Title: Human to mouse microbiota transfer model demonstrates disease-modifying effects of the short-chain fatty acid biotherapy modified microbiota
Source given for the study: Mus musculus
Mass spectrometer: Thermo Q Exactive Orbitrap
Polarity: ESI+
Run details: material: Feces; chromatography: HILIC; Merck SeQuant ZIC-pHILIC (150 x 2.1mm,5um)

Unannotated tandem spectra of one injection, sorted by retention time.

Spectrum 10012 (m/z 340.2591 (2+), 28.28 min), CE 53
	83.0856, 0.19
	100.1122, 1.00
	111.0443, 0.14
	182.1545, 0.31
	209.1654, 0.22
	210.1495, 0.54
	213.1787, 0.25
	227.1758, 0.29
	276.7283, 0.60
	277.2300, 0.37
	340.2601, 0.48
	343.3073, 0.43
	344.3109, 0.16
	452.3604, 0.20

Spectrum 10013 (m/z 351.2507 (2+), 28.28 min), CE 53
	55.0545, 0.09
	100.1123, 0.30
	111.0442, 0.06
	182.1546, 0.08
	209.1654, 0.08
	210.1496, 0.15
	287.7202, 0.11
	342.2456, 0.20
	342.7482, 0.07
	351.2507, 1.00
	365.2880, 0.06
	474.3412, 0.10
	475.3305, 0.07
	552.4528, 0.06

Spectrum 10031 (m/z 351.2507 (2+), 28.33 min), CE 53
	55.0545, 0.09
	83.0858, 0.07
	100.1122, 0.31
	193.1343, 0.10
	210.1495, 0.15
	283.1660, 0.13
	287.7183, 0.09
	342.2451, 0.26
	342.7474, 0.09
	351.2508, 1.00
	365.2874, 0.07
	474.3416, 0.10
	475.3324, 0.06
	552.4518, 0.06

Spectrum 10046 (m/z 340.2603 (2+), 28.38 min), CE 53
	55.0545, 0.20
	83.0857, 0.19
	100.1122, 1.00
	182.1545, 0.36
	209.1652, 0.22
	210.1493, 0.61
	213.1785, 0.24
	227.1758, 0.33
	276.7283, 0.85
	277.2298, 0.33
	331.2547, 0.25
	340.2597, 0.80
	343.3069, 0.44
	452.3605, 0.25

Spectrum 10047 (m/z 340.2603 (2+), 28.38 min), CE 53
	83.0856, 0.19
	100.1122, 1.00
	111.0441, 0.14
	182.1544, 0.33
	209.1654, 0.24
	210.1494, 0.54
	213.1785, 0.22
	227.1758, 0.35
	276.7282, 0.82
	277.2299, 0.33
	331.2545, 0.18
	340.2599, 0.70
	343.3069, 0.44
	452.3607, 0.24

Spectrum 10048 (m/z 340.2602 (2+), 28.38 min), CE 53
	83.0857, 0.19
	100.1122, 1.00
	111.0443, 0.15
	182.1545, 0.32
	209.1651, 0.22
	210.1495, 0.54
	213.1783, 0.23
	227.1757, 0.37
	276.7283, 0.72
	277.2299, 0.33
	331.2544, 0.15
	340.2599, 0.60
	343.3071, 0.41
	452.3607, 0.22

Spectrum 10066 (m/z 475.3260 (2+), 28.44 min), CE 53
	89.1068, 0.01
	92.0401, 0.04
	92.0464, 0.02
	113.9484, 0.01
	155.7522, 0.01
	160.7027, 0.01
	256.7363, 0.01
	258.1496, 0.01
	310.3253, 0.01
	431.8199, 0.01
	457.3566, 0.02
	475.3264, 1.00
	716.0358, 0.01
	835.3475, 0.02

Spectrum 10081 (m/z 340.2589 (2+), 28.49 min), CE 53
	83.0856, 0.22
	100.1122, 1.00
	111.0442, 0.15
	182.1545, 0.31
	209.1653, 0.23
	210.1495, 0.49
	213.1786, 0.25
	227.1758, 0.34
	276.7282, 0.58
	277.2298, 0.34
	340.2599, 0.52
	343.3070, 0.41
	344.3098, 0.14
	452.3602, 0.22

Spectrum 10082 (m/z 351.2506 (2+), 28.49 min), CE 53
	55.0545, 0.12
	83.0857, 0.09
	92.0422, 0.07
	100.1121, 0.32
	182.1545, 0.08
	209.1658, 0.08
	210.1500, 0.12
	287.7187, 0.09
	342.2448, 0.22
	342.7459, 0.08
	351.2505, 1.00
	365.2890, 0.06
	474.3412, 0.10
	552.4504, 0.06

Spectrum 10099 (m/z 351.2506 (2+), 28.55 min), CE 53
	55.0546, 0.14
	82.0653, 0.07
	100.1122, 0.36
	193.1347, 0.16
	209.1654, 0.08
	210.1499, 0.19
	283.1653, 0.22
	287.7198, 0.14
	342.2457, 0.23
	342.7467, 0.14
	351.2510, 1.00
	365.2896, 0.07
	474.3426, 0.08
	475.3342, 0.08

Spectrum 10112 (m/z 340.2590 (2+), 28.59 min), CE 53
	55.0545, 0.18
	83.0857, 0.21
	100.1122, 1.00
	182.1544, 0.33
	209.1652, 0.25
	210.1496, 0.54
	213.1783, 0.31
	227.1758, 0.42
	276.7284, 0.78
	277.2301, 0.33
	331.2539, 0.20
	340.2599, 0.83
	343.3071, 0.46
	452.3603, 0.28

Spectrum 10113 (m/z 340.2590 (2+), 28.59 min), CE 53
	83.0856, 0.20
	100.1122, 1.00
	111.0442, 0.13
	182.1544, 0.35
	209.1653, 0.24
	210.1495, 0.55
	213.1785, 0.24
	227.1756, 0.41
	276.7281, 0.73
	277.2298, 0.34
	331.2544, 0.19
	340.2598, 0.76
	343.3069, 0.45
	452.3603, 0.25
